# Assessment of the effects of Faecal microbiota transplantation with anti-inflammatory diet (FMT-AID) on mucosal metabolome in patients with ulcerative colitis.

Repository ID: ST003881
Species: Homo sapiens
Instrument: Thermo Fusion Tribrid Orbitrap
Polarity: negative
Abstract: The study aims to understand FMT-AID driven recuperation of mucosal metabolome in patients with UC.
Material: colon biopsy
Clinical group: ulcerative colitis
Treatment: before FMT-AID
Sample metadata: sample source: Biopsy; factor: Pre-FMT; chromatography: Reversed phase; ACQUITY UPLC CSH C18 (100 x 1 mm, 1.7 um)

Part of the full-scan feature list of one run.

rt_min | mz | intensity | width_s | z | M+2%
3.48 | 289.8855 | 1.4e4 | 94 | - | -
3.48 | 475.0636 | 7.6e3 | 39 | - | -
3.48 | 237.0374 | 7.1e3 | 14 | - | -
3.48 | 462.9434 | 6.3e3 | 20 | - | -
3.51 | 410.0319 | 3.0e4 | 34 | - | -
3.51 | 305.0182 | 2.5e4 | 100 | - | -
3.51 | 422.0862 | 2.5e4 | 67 | - | -
3.51 | 202.1085 | 1.6e4 | 28 | - | -
3.51 | 303.0092 | 1.6e4 | 34 | - | -
3.51 | 143.9353 | 1.3e4 | 311 | - | -
3.51 | 432.0138 | 1.2e4 | 23 | - | -
3.51 | 188.8876 | 9.2e3 | 94 | - | -
3.51 | 420.8413 | 8.8e3 | 55 | - | -
3.51 | 135.0120 | 6.2e3 | 12 | - | -
3.51 | 165.0193 | 5.7e3 | 16 | - | -
3.51 | 411.0121 | 5.6e3 | 12 | - | -
3.54 | 91.0123 | 2.5e4 | 9 | - | -
3.54 | 419.9881 | 1.7e4 | 57 | - | -
3.54 | 360.1279 | 1.7e4 | 20 | - | -
3.54 | 304.0342 | 1.6e4 | 18 | - | -
3.54 | 311.0986 | 1.3e4 | 7 | - | -
3.54 | 440.9613 | 1.2e4 | 44 | - | -
3.54 | 237.0882 | 1.1e4 | 39 | - | -
3.54 | 201.9062 | 7.5e3 | 46 | - | -
3.54 | 252.9035 | 7.5e3 | 37 | - | -
3.54 | 196.0616 | 7.2e3 | 41 | - | -
3.54 | 320.0513 | 6.3e3 | 14 | - | -
3.54 | 208.9170 | 5.9e3 | 11 | - | -
3.54 | 441.9695 | 5.9e3 | 14 | - | -
3.57 | 418.9795 | 2.4e4 | 43 | - | -
3.57 | 425.9970 | 1.5e4 | 36 | - | -
3.57 | 198.0408 | 9.5e3 | 37 | - | -
3.57 | 171.9469 | 9.4e3 | 46 | - | -
3.57 | 243.9471 | 8.8e3 | 76 | - | -
3.57 | 215.0328 | 6.4e3 | 32 | - | -
3.57 | 579.0275 | 6.0e3 | 23 | - | -
3.60 | 429.1265 | 3.7e4 | 14 | - | -
3.60 | 181.9951 | 1.4e4 | 73 | - | -
3.60 | 227.0674 | 1.1e4 | 9 | - | -
3.60 | 214.0486 | 7.7e3 | 14 | - | -
3.60 | 364.0266 | 7.4e3 | 34 | - | -
3.63 | 404.0149 | 3.2e4 | 41 | - | -
3.63 | 146.9232 | 2.9e4 | 9 | - | -
3.63 | 273.0730 | 2.5e4 | 16 | - | -
3.63 | 525.0462 | 1.7e4 | 43 | - | -
3.63 | 240.0515 | 1.6e4 | 59 | - | -
3.63 | 290.0632 | 1.2e4 | 14 | - | -
3.63 | 283.0231 | 9.7e3 | 36 | - | -
3.63 | 184.8897 | 8.3e3 | 73 | - | -
3.63 | 286.9084 | 8.2e3 | 71 | - | -
3.63 | 469.0882 | 7.6e3 | 27 | - | -
3.63 | 158.8930 | 7.4e3 | 18 | - | -
3.63 | 235.0395 | 6.4e3 | 21 | - | -
3.66 | 263.0442 | 1.3e4 | 12 | - | -
3.66 | 262.1299 | 1.1e4 | 28 | - | -
3.66 | 558.3259 | 1.0e4 | 7 | - | -
3.66 | 240.9029 | 8.7e3 | 64 | - | -
3.66 | 229.0119 | 8.7e3 | 133 | - | -
3.66 | 116.9309 | 8.4e3 | 36 | - | -
3.66 | 167.0349 | 7.4e3 | 46 | - | -
3.66 | 150.9828 | 6.9e3 | 66 | - | -
3.66 | 337.8886 | 6.4e3 | 14 | - | -
3.69 | 91.0129 | 4.1e4 | 34 | - | -
3.69 | 343.0478 | 2.2e4 | 44 | - | -
3.69 | 200.0564 | 1.4e4 | 28 | - | -
3.69 | 227.8944 | 1.0e4 | 67 | - | -
3.69 | 174.0020 | 9.0e3 | 60 | - | -
3.69 | 169.0869 | 8.8e3 | 183 | - | -
3.69 | 113.0606 | 6.7e3 | 71 | - | -
3.69 | 132.0301 | 6.0e3 | 16 | - | -
3.72 | 251.0787 | 2.7e4 | 9 | - | -
3.72 | 208.0180 | 1.2e4 | 155 | - | -
3.72 | 327.8595 | 7.4e3 | 21 | - | -
3.75 | 99.0086 | 7.2e4 | 20 | - | -
3.75 | 259.0437 | 3.1e4 | 12 | - | -
3.75 | 237.9304 | 1.2e4 | 110 | - | -
3.75 | 187.9418 | 8.9e3 | 67 | - | -
3.75 | 302.0818 | 7.8e3 | 9 | - | -
3.75 | 176.0353 | 6.5e3 | 14 | - | -
3.75 | 145.0141 | 6.0e3 | 16 | - | -
3.78 | 237.0915 | 8.0e4 | 16 | 1 | -
3.78 | 266.0897 | 2.9e4 | 16 | - | -
3.78 | 260.0235 | 1.8e4 | 41 | - | -
3.78 | 315.0836 | 1.6e4 | 7 | - | -
3.81 | 134.0471 | 7.8e4 | 36 | - | -
3.81 | 356.1213 | 2.4e4 | 9 | - | -
3.81 | 534.1705 | 1.7e4 | 7 | - | -
3.81 | 411.0120 | 1.6e4 | 7 | - | -
3.81 | 160.0614 | 9.0e3 | 7 | - | -
3.84 | 548.1039 | 5.8e4 | 11 | 1 | -
3.84 | 317.0992 | 2.9e4 | 12 | - | -
3.84 | 379.0567 | 2.1e4 | 50 | - | -
3.84 | 267.0618 | 1.6e4 | 20 | - | -
3.84 | 533.0066 | 1.4e4 | 20 | - | -
3.84 | 377.0410 | 1.4e4 | 75 | - | -
3.84 | 394.0887 | 9.2e3 | 34 | - | -
3.86 | 411.1887 | 1.6e4 | 23 | - | -
3.86 | 373.1100 | 1.6e4 | 46 | - | -
3.86 | 123.0279 | 1.3e4 | 432 | - | -
3.86 | 501.9657 | 1.1e4 | 18 | - | -
3.86 | 393.0198 | 9.8e3 | 14 | - | -
3.86 | 541.9539 | 8.9e3 | 11 | - | -
3.86 | 245.0602 | 6.6e3 | 11 | - | -
3.89 | 267.0640 | 4.9e4 | 16 | - | -
3.89 | 412.2567 | 2.9e4 | 16 | - | -
3.89 | 471.0359 | 1.9e4 | 20 | - | -
3.89 | 177.0768 | 1.2e4 | 34 | - | -
3.89 | 416.9997 | 1.2e4 | 11 | - | -
3.89 | 267.0894 | 7.9e3 | 9 | - | -
3.89 | 357.0434 | 5.6e3 | 11 | - | -
3.92 | 365.0410 | 7.4e4 | 11 | 1 | -
3.92 | 385.0095 | 7.3e4 | 11 | - | -
3.92 | 365.0505 | 7.2e4 | 14 | 1 | -
3.92 | 313.0791 | 5.6e4 | 14 | - | -
3.92 | 325.0323 | 4.6e4 | 16 | - | -
3.92 | 465.0190 | 4.1e4 | 16 | 1 | -
3.92 | 366.9988 | 4.0e4 | 9 | - | -
3.92 | 625.1240 | 3.9e4 | 11 | - | -
3.92 | 461.9786 | 3.6e4 | 16 | - | -
3.92 | 619.1071 | 3.3e4 | 9 | - | -
3.92 | 357.1053 | 3.3e4 | 12 | - | -
3.92 | 571.1313 | 2.9e4 | 9 | - | -
3.92 | 415.0044 | 2.6e4 | 14 | - | -
3.92 | 352.0513 | 2.5e4 | 14 | - | -
3.92 | 588.0660 | 2.5e4 | 7 | - | -
3.92 | 66.7682 | 2.1e4 | 12 | - | -
3.92 | 387.0230 | 2.0e4 | 16 | - | -
3.92 | 406.9914 | 2.0e4 | 16 | - | -
3.92 | 326.0566 | 1.9e4 | 11 | - | -
3.92 | 409.9805 | 1.7e4 | 11 | - | -
3.92 | 387.0322 | 1.5e4 | 20 | - | -
3.92 | 451.1208 | 1.4e4 | 16 | - | -
3.92 | 410.0006 | 1.4e4 | 14 | - | -
3.92 | 640.1349 | 1.3e4 | 7 | - | -
3.92 | 687.0940 | 1.3e4 | 9 | - | -
3.92 | 381.0664 | 1.2e4 | 11 | - | -
3.92 | 351.0350 | 1.2e4 | 11 | - | -
3.92 | 458.0987 | 1.2e4 | 9 | - | -
3.92 | 66.7688 | 1.1e4 | 11 | - | -
3.92 | 401.9672 | 1.1e4 | 11 | - | -
3.92 | 610.1252 | 1.0e4 | 12 | - | -
3.92 | 383.0427 | 8.9e3 | 9 | - | -
3.92 | 591.1094 | 8.8e3 | 7 | - | -
3.92 | 693.1117 | 7.9e3 | 9 | - | -
3.95 | 267.0669 | 7.8e4 | 9 | - | -
3.95 | 173.5383 | 6.9e4 | 12 | - | -
3.95 | 572.1473 | 5.6e4 | 9 | - | -
3.95 | 596.1711 | 5.4e4 | 9 | - | -
3.95 | 135.0310 | 4.5e4 | 14 | - | -
3.95 | 318.0612 | 4.4e4 | 12 | - | -
3.95 | 345.0802 | 3.7e4 | 11 | - | -
3.95 | 479.9836 | 3.0e4 | 16 | - | -
3.95 | 283.0819 | 2.9e4 | 11 | - | -
3.95 | 427.0070 | 2.6e4 | 14 | - | -
3.95 | 343.0897 | 2.4e4 | 11 | - | -
3.95 | 586.1424 | 2.1e4 | 7 | - | -
3.95 | 380.0521 | 1.8e4 | 12 | - | -
3.95 | 327.0294 | 1.5e4 | 12 | - | -
3.95 | 336.0583 | 1.2e4 | 16 | - | -
3.95 | 399.1160 | 1.1e4 | 7 | - | -
3.95 | 173.0087 | 8.6e3 | 73 | - | -
3.95 | 302.1359 | 6.6e3 | 9 | - | -
3.95 | 279.0390 | 6.2e3 | 18 | - | -
3.98 | 313.0395 | 5.4e4 | 11 | - | -
3.98 | 267.1205 | 4.7e4 | 14 | - | -
3.98 | 412.0425 | 3.1e4 | 12 | - | -
3.98 | 267.0226 | 2.6e4 | 12 | - | -
3.98 | 267.0284 | 2.2e4 | 12 | - | -
3.98 | 489.2317 | 2.1e4 | 9 | - | -
3.98 | 418.0596 | 1.9e4 | 18 | - | -
3.98 | 400.0202 | 1.6e4 | 12 | - | -
3.98 | 380.0609 | 1.5e4 | 16 | - | -
3.98 | 532.1897 | 1.3e4 | 11 | - | -
3.98 | 649.0681 | 1.1e4 | 12 | - | -
3.98 | 317.0451 | 1.1e4 | 12 | - | -
3.98 | 267.0329 | 9.5e3 | 11 | - | -
3.98 | 480.0301 | 8.6e3 | 12 | - | -
3.98 | 379.0873 | 7.4e3 | 12 | - | -
3.98 | 340.0432 | 6.9e3 | 7 | - | -
4.01 | 235.0824 | 5.3e4 | 9 | - | -
4.01 | 91.0129 | 4.3e4 | 18 | - | -
4.01 | 472.2528 | 1.2e4 | 14 | - | -
4.04 | 355.2353 | 1.7e4 | 12 | - | -
4.04 | 163.0611 | 1.6e4 | 14 | - | -
4.04 | 88.0120 | 1.1e4 | 384 | - | -
4.04 | 302.0818 | 9.9e3 | 7 | - | -
4.04 | 112.0038 | 8.4e3 | 112 | - | -
4.07 | 90.9940 | 4.8e4 | 14 | - | -
4.07 | 205.0354 | 2.2e4 | 231 | - | -
4.07 | 465.1742 | 1.3e4 | 21 | - | -
4.07 | 351.1317 | 1.2e4 | 32 | - | -
4.07 | 197.9024 | 1.1e4 | 16 | - | -
4.07 | 197.0584 | 6.7e3 | 9 | - | -
4.10 | 275.0652 | 6.1e4 | 11 | - | -
4.10 | 190.0509 | 5.4e4 | 11 | - | -
4.10 | 486.2208 | 3.6e4 | 18 | - | -
4.10 | 160.0073 | 3.0e4 | 27 | - | -
4.10 | 146.9232 | 2.8e4 | 28 | - | -
4.10 | 371.9011 | 2.2e4 | 18 | - | -
4.10 | 324.0321 | 1.9e4 | 75 | - | -
